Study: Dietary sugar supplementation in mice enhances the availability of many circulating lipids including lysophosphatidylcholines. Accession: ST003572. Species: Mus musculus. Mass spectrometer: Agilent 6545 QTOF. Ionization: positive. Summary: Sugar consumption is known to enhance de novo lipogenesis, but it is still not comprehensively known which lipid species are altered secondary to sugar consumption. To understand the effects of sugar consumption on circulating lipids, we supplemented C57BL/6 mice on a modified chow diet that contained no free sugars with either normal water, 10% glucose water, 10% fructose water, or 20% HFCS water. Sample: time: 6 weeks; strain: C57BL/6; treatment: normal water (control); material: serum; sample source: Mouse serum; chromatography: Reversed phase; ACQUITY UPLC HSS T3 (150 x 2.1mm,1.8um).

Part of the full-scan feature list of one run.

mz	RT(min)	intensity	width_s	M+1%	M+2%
810.8	24.48	5.8e2	4	56	-
663.5	24.48	5.7e2	7	-	-
440.4	24.48	5.3e2	162	-	-
566.6	24.49	3.7e2	3	-	-
957.9	24.49	2.9e2	3	-	-
913.8	24.50	5.2e2	15	-	-
438.4	24.50	3.0e2	3	-	-
589.6	24.50	3.0e2	5	-	-
591.6	24.51	4.0e2	2	-	-
792.6	24.51	2.9e2	4	-	-
396.3	24.51	2.7e2	3	-	-
880.8	24.51	1.2e3	2	79	25
565.6	24.51	8.0e2	4	-	-
956.9	24.51	4.3e2	5	-	-
946.9	24.52	1.1e3	6	77	29
1045.0	24.52	4.2e2	5	-	-
1017.0	24.53	1.5e3	4	-	-
1346.2	24.53	9.4e2	4	88	-
867.8	24.53	8.4e2	3	-	-
937.8	24.53	7.0e2	5	-	-
950.9	24.53	6.7e2	5	81	-
990.9	24.54	1.4e3	4	55	-
1043.0	24.54	8.7e2	6	90	-
1055.0	24.54	5.3e2	8	77	-
526.4	24.54	2.9e2	11	-	-
984.9	24.55	1.4e3	6	71	-
283.3	24.55	1.3e3	2	-	-
963.8	24.55	5.9e2	5	-	-
911.8	24.55	5.6e2	3	-	-
1372.2	24.55	4.8e2	3	-	-
723.6	24.56	1.8e3	4	49	-
1030.0	24.56	1.6e3	5	-	-
698.6	24.56	1.4e3	5	29	-
1049.0	24.56	6.6e2	5	65	-
990.9	24.56	6.1e2	6	-	-
701.6	24.56	5.3e2	4	-	-
998.9	24.56	3.2e2	4	-	-
1022.9	24.56	1.0e3	5	79	-
969.8	24.56	6.6e2	4	72	-
593.6	24.56	4.5e2	4	-	-
945.8	24.56	3.0e2	2	-	-
943.8	24.57	1.1e3	4	-	-
992.9	24.57	3.0e2	5	-	-
283.3	24.59	1.5e3	6	-	-
744.6	24.59	8.1e2	3	60	-
850.8	24.59	4.9e2	4	61	-
792.6	24.59	3.3e2	7	-	-
1334.2	24.61	4.3e2	3	106	-
902.9	24.61	3.3e2	7	-	-
894.8	24.61	3.1e2	8	-	-
876.8	24.62	1.0e3	5	66	-
654.6	24.62	9.4e2	5	58	-
744.7	24.62	9.3e2	3	-	-
438.4	24.62	3.5e2	4	-	-
920.9	24.63	1.3e3	5	-	-
1348.2	24.63	7.5e2	4	107	-
381.4	24.63	6.7e2	6	-	-
1336.2	24.63	4.1e2	3	-	-
941.9	24.64	8.7e2	11	-	-
239.2	24.64	4.3e2	10	-	-
1322.2	24.64	2.7e2	2	112	-
973.9	24.65	5.4e2	7	-	-
1337.2	24.66	3.2e2	2	-	-
1011.9	24.66	6.1e2	5	-	-
952.8	24.66	4.8e2	4	93	-
948.9	24.66	3.4e2	4	-	-
864.5	24.66	2.5e2	5	-	-
706.7	24.67	1.4e3	5	62	-
998.9	24.67	3.7e2	3	-	-
972.9	24.68	6.9e2	8	-	-
952.9	24.68	5.2e2	2	86	-
944.9	24.70	5.4e2	2	56	-
836.6	24.70	3.5e2	3	-	-
227.2	24.71	3.1e2	7	-	-
565.6	24.71	9.2e2	5	-	-
1013.0	24.71	7.5e2	6	-	-
869.8	24.71	7.1e2	4	71	-
948.9	24.72	1.7e3	4	57	24
283.3	24.72	1.4e3	4	-	-
908.9	24.72	1.2e3	4	56	-
921.8	24.72	8.0e2	4	61	-
663.5	24.72	3.3e2	10	-	-
942.9	24.73	1.6e3	6	75	-
1001.0	24.73	1.5e3	5	72	29
838.8	24.73	1.4e3	5	54	-
895.8	24.73	1.3e3	4	61	-
1031.0	24.73	1.1e3	6	66	-
699.6	24.73	7.1e2	3	42	-
591.6	24.73	7.1e2	4	39	-
1019.0	24.73	6.3e2	5	-	-
922.8	24.73	5.8e2	5	-	-
847.8	24.73	4.0e2	3	-	-
1351.2	24.73	3.9e2	2	-	-
619.6	24.73	3.2e2	4	-	-
617.6	24.73	2.8e2	4	-	-
593.6	24.74	8.4e2	3	-	-
1014.0	24.74	5.3e2	6	50	-
1045.0	24.74	4.7e2	5	93	-
566.6	24.74	4.5e2	3	-	-
980.6	24.74	2.6e2	4	-	-
1018.9	24.75	5.6e2	5	-	-
283.3	24.76	1.5e3	28	-	-
1005.0	24.76	1.0e3	6	67	-
1057.0	24.76	5.1e2	8	84	-
873.8	24.76	4.5e2	4	-	-
721.7	24.76	3.1e2	4	-	-
673.6	24.76	1.2e3	7	48	-
1063.0	24.76	6.9e2	5	83	-
313.3	24.77	4.6e2	7	-	-
936.6	24.77	3.4e2	32	-	-
299.3	24.77	2.6e2	5	-	-
215.2	24.78	1.4e3	7	-	-
287.3	24.78	8.7e2	7	-	-
1319.2	24.78	6.7e2	4	85	-
651.6	24.78	6.0e2	6	56	-
1051.0	24.78	3.6e2	4	-	-
243.2	24.79	1.4e3	7	-	-
259.2	24.79	1.2e3	5	-	-
515.4	24.79	9.6e2	24	37	-
233.2	24.79	8.0e2	7	-	-
1037.0	24.79	7.4e2	5	93	-
193.2	24.79	7.0e2	7	-	-
201.2	24.79	6.6e2	7	-	-
235.2	24.79	4.7e2	4	-	-
179.2	24.79	4.6e2	7	-	-
207.2	24.79	4.5e2	5	-	-
229.2	24.80	8.5e2	7	-	-
205.2	24.80	6.8e2	7	-	-
151.1	24.80	6.4e2	7	-	-
245.2	24.80	4.5e2	6	-	-
261.3	24.80	4.4e2	6	-	-
737.7	24.80	3.8e2	5	-	-
386.4	24.80	1.7e3	6	33	-
257.2	24.80	1.6e3	6	-	-
217.2	24.80	7.5e2	7	-	-
244.2	24.80	4.3e2	5	-	-
159.1	24.80	3.9e2	6	-	-
285.3	24.80	3.9e2	7	-	-
805.5	24.80	2.8e2	3	-	-
203.2	24.81	1.1e3	7	-	-
247.2	24.81	9.5e2	7	-	-
189.2	24.81	9.4e2	7	-	-
689.6	24.81	3.9e2	4	-	-
372.4	24.82	7.7e2	6	-	-
273.3	24.82	6.5e2	8	-	-
165.2	24.82	4.8e2	7	-	-
219.2	24.83	6.8e2	7	-	-
931.9	24.83	3.9e2	4	-	-
1272.2	24.84	1.3e3	4	91	-
429.4	24.84	1.0e3	10	-	-
878.9	24.84	7.9e2	5	74	-
647.6	24.85	4.1e2	3	-	-
904.9	24.85	8.9e2	6	70	-
930.9	24.86	4.3e2	6	-	-
714.6	24.86	4.1e2	10	-	-
1045.0	24.86	3.3e2	3	-	-
836.6	24.86	2.7e2	3	-	-
969.9	24.87	4.6e2	10	-	-
257.3	24.87	3.6e2	9	-	-
1039.0	24.89	3.6e2	3	-	-
678.5	24.89	2.6e2	5	-	-
1013.0	24.90	2.9e2	4	-	-
1017.0	24.90	2.8e2	2	-	-
860.8	24.90	4.9e2	5	-	-
591.6	24.90	3.4e2	3	-	-
886.9	24.90	3.0e2	3	-	-
970.9	24.91	1.1e3	5	78	-
1041.0	24.91	6.9e2	5	61	-
239.2	24.91	4.3e2	17	-	-
1003.0	24.92	1.6e3	7	77	-
619.6	24.92	8.4e2	5	40	-
864.5	24.92	3.6e2	4	-	-
700.4	24.92	3.4e2	18	-	-
897.8	24.93	1.0e3	5	61	-
1029.0	24.93	9.8e2	5	60	25
593.6	24.93	7.4e2	5	43	-
875.8	24.93	5.0e2	4	66	-
682.7	24.94	1.4e3	5	60	-
950.9	24.94	2.7e2	5	-	-
866.9	24.95	9.3e2	4	60	-
923.8	24.95	9.2e2	6	79	-
936.9	24.95	7.5e2	5	83	-
526.4	24.95	3.3e2	6	-	-
1033.0	24.95	3.9e2	4	72	-
1020.9	24.97	6.3e2	5	98	-
656.6	24.97	4.8e2	7	-	-
1059.0	24.97	4.1e2	6	92	-
744.5	24.99	3.3e2	5	-	-
284.3	25.00	7.4e2	32	-	-
994.9	25.00	4.8e2	4	89	-
438.4	25.00	2.6e2	2	-	-
908.6	25.01	3.0e2	9	-	-
529.4	25.02	5.5e2	25	-	-
932.9	25.02	5.4e2	5	60	-
397.4	25.03	7.6e2	7	-	-
906.9	25.04	8.3e2	5	56	-
805.5	25.05	3.0e2	3	-	-
862.9	25.06	7.2e2	6	-	-
820.5	25.06	3.3e2	8	-	-
515.4	25.08	1.2e3	29	-	-
863.9	25.09	6.5e2	6	-	-
478.4	25.09	5.2e2	42	-	-
473.4	25.09	3.3e2	16	-	-
1032.0	25.10	6.6e2	6	-	-
766.5	25.10	3.3e2	7	-	-
696.7	25.11	5.3e2	7	-	-
1043.0	25.13	9.8e2	5	62	-
226.2	25.13	4.2e2	4	-	-
1005.0	25.14	1.2e3	5	66	-
972.9	25.14	1.1e3	6	83	-
1031.0	25.14	9.6e2	7	-	-
951.9	25.14	5.0e2	4	61	-
925.9	25.14	4.6e2	4	-	-
1057.0	25.14	3.7e2	3	-	-
488.4	25.14	3.6e2	4	-	-
670.7	25.14	1.1e3	5	52	-
482.4	25.14	3.3e2	7	-	-
722.5	25.17	2.8e2	12	-	-
820.5	25.18	2.6e2	4	-	-
529.4	25.20	6.9e2	31	-	-
744.5	25.23	3.1e2	9	-	-
478.4	25.24	5.4e2	2	-	-
239.2	25.24	5.1e2	8	-	-
974.9	25.31	8.7e2	6	72	-
1045.0	25.31	5.5e2	5	82	-
744.5	25.31	3.1e2	3	-	-
429.4	25.33	5.2e2	26	-	-
948.9	25.34	6.8e2	6	60	-
1019.0	25.34	5.4e2	5	-	-
526.4	25.35	3.3e2	3	-	-
952.6	25.36	2.8e2	4	-	-
1263.2	25.39	4.1e2	4	124	-
283.3	25.39	1.2e3	13	-	-
864.5	25.40	3.4e2	8	-	-
239.2	25.41	4.4e2	6	-	-
213.2	25.42	6.5e2	88	-	-
515.4	25.43	1.2e3	7	-	-
482.4	25.43	3.1e2	16	-	-
473.4	25.44	4.5e2	56	-	-
836.6	25.44	3.4e2	9	-	-
370.4	25.46	3.0e2	9	-	-
980.6	25.46	2.7e2	5	-	-
656.4	25.46	2.7e2	3	-	-
283.3	25.48	1.2e3	13	-	-
239.2	25.48	4.8e2	26	-	-
908.6	25.50	2.8e2	6	-	-
515.4	25.56	1.2e3	13	-	-
526.4	25.57	3.8e2	13	-	-
820.5	25.58	3.0e2	11	-	-
488.4	25.59	3.8e2	26	-	-
744.5	25.61	3.2e2	14	-	-
792.6	25.62	4.2e2	52	-	-
438.4	25.62	4.0e2	8	-	-
788.5	25.64	3.3e2	5	-	-
678.5	25.66	3.1e2	6	-	-
766.5	25.67	3.0e2	3	-	-
482.4	25.68	3.5e2	16	-	-
836.6	25.68	3.5e2	7	-	-
722.5	25.68	3.0e2	9	-	-
952.6	25.68	2.6e2	4	-	-
529.4	25.68	5.5e2	2	-	-
936.6	25.71	3.6e2	86	-	-
283.3	25.73	1.2e3	6	-	-
478.4	25.74	4.4e2	49	-	-
283.3	25.85	1.0e3	7	-	-
526.4	25.85	2.8e2	7	-	-
515.4	25.87	1.3e3	13	-	-
832.5	25.90	2.3e2	4	-	-
980.6	25.92	2.8e2	3	-	-
239.2	25.94	4.8e2	9	-	-
864.5	25.94	2.9e2	2	-	-
530.4	25.96	3.1e2	8	-	-
836.6	25.96	3.1e2	4	-	-
515.4	25.97	1.2e3	6	-	-
482.4	25.97	3.3e2	3	-	-
283.3	25.99	1.3e3	8	-	-
792.6	25.99	4.6e2	68	-	-
980.6	26.05	2.8e2	5	-	-
515.4	26.06	1.1e3	3	-	-
864.5	26.06	2.8e2	3	-	-
573.4	26.11	2.3e2	2	-	-
908.6	26.12	2.9e2	6	-	-
239.2	26.13	4.4e2	8	-	-
515.4	26.15	1.3e3	10	-	-
482.4	26.17	4.0e2	3	-	-
283.3	26.18	1.1e3	5	-	-
239.2	26.18	5.3e2	16	-	-
836.6	26.18	3.5e2	7	-	-
700.4	26.18	2.8e2	8	-	-
864.5	26.19	3.4e2	7	-	-
283.3	26.23	9.2e2	3	-	-
678.5	26.26	2.9e2	8	-	-
283.3	26.28	9.3e2	4	-	-
788.5	26.29	2.4e2	5	-	-
488.4	26.30	3.7e2	55	-	-
722.5	26.33	2.8e2	4	-	-
836.6	26.35	3.5e2	7	-	-
700.4	26.36	3.1e2	3	-	-
744.5	26.37	3.2e2	7	-	-
980.6	26.37	2.8e2	4	-	-
526.4	26.39	3.3e2	11	-	-
515.4	26.41	1.5e3	10	-	-
283.3	26.46	1.1e3	11	-	-
239.2	26.48	5.0e2	17	-	-
836.6	26.48	3.6e2	12	-	-
515.4	26.50	1.3e3	6	-	-
370.4	26.50	6.4e2	7	-	-
936.6	26.53	3.5e2	7	-	-
980.6	26.53	3.2e2	7	-	-
908.6	26.53	3.1e2	2	-	-
515.4	26.58	1.3e3	13	-	-
530.4	26.59	3.0e2	7	-	-
678.5	26.60	2.9e2	12	-	-
722.5	26.60	3.4e2	4	-	-
573.4	26.60	2.8e2	2	-	-
283.3	26.63	9.6e2	6	-	-
239.2	26.72	4.6e2	4	-	-
832.5	26.72	2.2e2	4	-	-
283.3	26.73	9.0e2	3	-	-
283.3	26.75	8.8e2	5	-	-
820.5	26.78	3.1e2	11	-	-
515.4	26.79	1.3e3	3	-	-
678.5	26.81	2.6e2	4	-	-
526.4	26.83	3.5e2	16	-	-
283.3	26.84	8.9e2	5	-	-
482.4	26.88	2.9e2	11	-	-
